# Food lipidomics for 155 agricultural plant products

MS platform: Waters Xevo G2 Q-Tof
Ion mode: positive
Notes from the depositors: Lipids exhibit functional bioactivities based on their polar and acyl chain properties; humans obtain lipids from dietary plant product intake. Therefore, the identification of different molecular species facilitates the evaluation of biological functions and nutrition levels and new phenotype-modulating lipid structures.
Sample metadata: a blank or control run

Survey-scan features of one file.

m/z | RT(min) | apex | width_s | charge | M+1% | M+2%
1202.341 | 8.43 | 6.7e2 | 4 | - | - | -
837.753 | 8.43 | 4.1e2 | 4 | - | - | -
207.159 | 8.43 | 4.0e2 | 3 | - | - | -
872.762 | 8.43 | 2.7e2 | 2 | - | - | -
147.936 | 8.43 | 6.4e2 | 2 | - | - | -
863.773 | 8.43 | 4.8e2 | 2 | - | - | -
151.127 | 8.43 | 2.8e2 | 2 | - | - | -
419.318 | 8.43 | 2.2e2 | 2 | - | - | -
156.108 | 8.43 | 2.0e2 | 2 | - | - | -
794.743 | 8.44 | 2.6e2 | 2 | - | - | -
301.217 | 8.44 | 4.1e2 | 1 | - | - | -
219.177 | 8.44 | 2.4e2 | 2 | - | - | -
1202.323 | 8.44 | 5.5e2 | 3 | - | - | -
139.123 | 8.45 | 4.2e2 | 5 | - | - | -
219.172 | 8.45 | 3.8e2 | 2 | - | - | -
183.154 | 8.45 | 3.3e2 | 3 | - | - | -
812.743 | 8.45 | 2.4e2 | 1 | - | - | -
371.317 | 8.45 | 2.0e2 | 3 | - | - | -
171.148 | 8.45 | 6.5e2 | 3 | - | - | -
167.035 | 8.45 | 6.1e2 | 4 | - | - | -
850.792 | 8.45 | 5.7e2 | 5 | - | - | -
851.777 | 8.46 | 6.2e2 | 5 | - | - | -
796.751 | 8.46 | 4.3e2 | 2 | 1 | 57 | -
129.101 | 8.46 | 3.6e2 | 3 | - | - | -
199.170 | 8.46 | 3.6e2 | 6 | - | - | -
153.129 | 8.46 | 2.3e2 | 1 | - | - | -
262.049 | 8.46 | 3.9e2 | 2 | - | - | -
864.806 | 8.46 | 3.3e2 | 2 | - | - | -
865.800 | 8.46 | 3.0e2 | 2 | 1 | 78 | -
111.092 | 8.46 | 2.4e2 | 4 | - | - | -
271.271 | 8.47 | 3.6e2 | 2 | - | - | -
891.819 | 8.47 | 2.4e2 | 2 | - | - | -
1203.346 | 8.47 | 2.9e2 | 2 | - | - | -
1205.333 | 8.47 | 2.9e2 | 2 | - | - | -
815.705 | 8.47 | 2.9e2 | 2 | - | - | -
825.776 | 8.47 | 2.1e2 | 3 | - | - | -
964.851 | 8.47 | 2.0e2 | 2 | - | - | -
158.154 | 8.47 | 3.8e2 | 1 | - | - | -
235.170 | 8.47 | 3.7e2 | 5 | - | - | -
128.110 | 8.47 | 2.6e2 | 3 | - | - | -
1205.368 | 8.49 | 2.1e2 | 3 | - | - | -
862.805 | 8.49 | 2.0e2 | 3 | - | - | -
852.780 | 8.49 | 6.2e2 | 2 | - | - | -
876.790 | 8.49 | 2.4e2 | 6 | - | - | -
171.155 | 8.50 | 3.8e2 | 2 | - | - | -
836.748 | 8.50 | 3.4e2 | 3 | - | - | -
156.137 | 8.50 | 2.8e2 | 4 | - | - | -
1142.391 | 8.50 | 5.0e2 | 3 | - | - | -
850.754 | 8.50 | 2.6e2 | 5 | - | - | -
1144.384 | 8.51 | 5.3e2 | 2 | - | - | -
209.081 | 8.51 | 3.8e2 | 2 | - | - | -
301.222 | 8.51 | 3.8e2 | 5 | - | - | -
338.342 | 8.51 | 3.0e2 | 3 | - | - | -
371.329 | 8.51 | 2.3e2 | 3 | - | - | -
880.794 | 8.51 | 2.1e2 | 3 | - | - | -
279.162 | 8.52 | 6.1e2 | 5 | - | - | -
428.374 | 8.52 | 2.1e2 | 4 | - | - | -
149.016 | 8.52 | 6.4e2 | 3 | - | - | -
796.744 | 8.52 | 3.8e2 | 7 | 1 | 68 | -
139.127 | 8.52 | 3.3e2 | 3 | - | - | -
279.104 | 8.52 | 3.0e2 | 3 | - | - | -
824.792 | 8.52 | 2.8e2 | 2 | - | - | -
1142.371 | 8.52 | 6.1e2 | 2 | - | - | -
371.309 | 8.52 | 3.7e2 | 2 | - | - | -
142.121 | 8.52 | 2.6e2 | 3 | - | - | -
889.787 | 8.53 | 4.3e2 | 2 | - | - | -
877.777 | 8.53 | 2.6e2 | 4 | - | - | -
878.808 | 8.54 | 4.7e2 | 3 | - | - | -
890.815 | 8.54 | 2.8e2 | 2 | - | - | -
338.342 | 8.54 | 2.8e2 | 2 | - | - | -
436.345 | 8.54 | 2.2e2 | 3 | - | - | -
898.807 | 8.54 | 2.1e2 | 3 | - | - | -
235.166 | 8.54 | 2.6e2 | 2 | - | - | -
917.832 | 8.54 | 2.4e2 | 2 | - | - | -
171.151 | 8.55 | 6.2e2 | 4 | - | - | -
824.769 | 8.55 | 5.4e2 | 2 | - | - | -
822.771 | 8.55 | 3.7e2 | 2 | - | - | -
219.176 | 8.55 | 3.7e2 | 5 | - | - | -
876.785 | 8.55 | 3.5e2 | 3 | - | - | -
837.776 | 8.55 | 6.4e2 | 5 | - | - | -
114.092 | 8.55 | 3.4e2 | 2 | - | - | -
815.696 | 8.55 | 2.2e2 | 2 | - | - | -
251.124 | 8.56 | 3.4e2 | 4 | - | - | -
450.354 | 8.56 | 2.4e2 | 1 | - | - | -
862.770 | 8.56 | 2.1e2 | 2 | - | - | -
279.083 | 8.56 | 3.9e2 | 2 | - | - | -
852.808 | 8.56 | 3.8e2 | 1 | 1 | 63 | -
926.827 | 8.56 | 2.1e2 | 3 | - | - | -
838.786 | 8.56 | 4.9e2 | 4 | - | - | -
900.793 | 8.56 | 2.4e2 | 2 | - | - | -
171.133 | 8.56 | 2.1e2 | 4 | - | - | -
279.159 | 8.57 | 5.7e2 | 2 | - | - | -
128.109 | 8.57 | 4.8e2 | 3 | - | - | -
329.162 | 8.57 | 2.5e2 | 2 | - | - | -
197.152 | 8.57 | 2.5e2 | 2 | - | - | -
301.214 | 8.57 | 4.8e2 | 8 | - | - | -
852.795 | 8.57 | 4.1e2 | 3 | - | - | -
823.775 | 8.57 | 3.5e2 | 1 | - | - | -
156.114 | 8.58 | 4.9e2 | 1 | - | - | -
139.044 | 8.58 | 3.1e2 | 3 | - | - | -
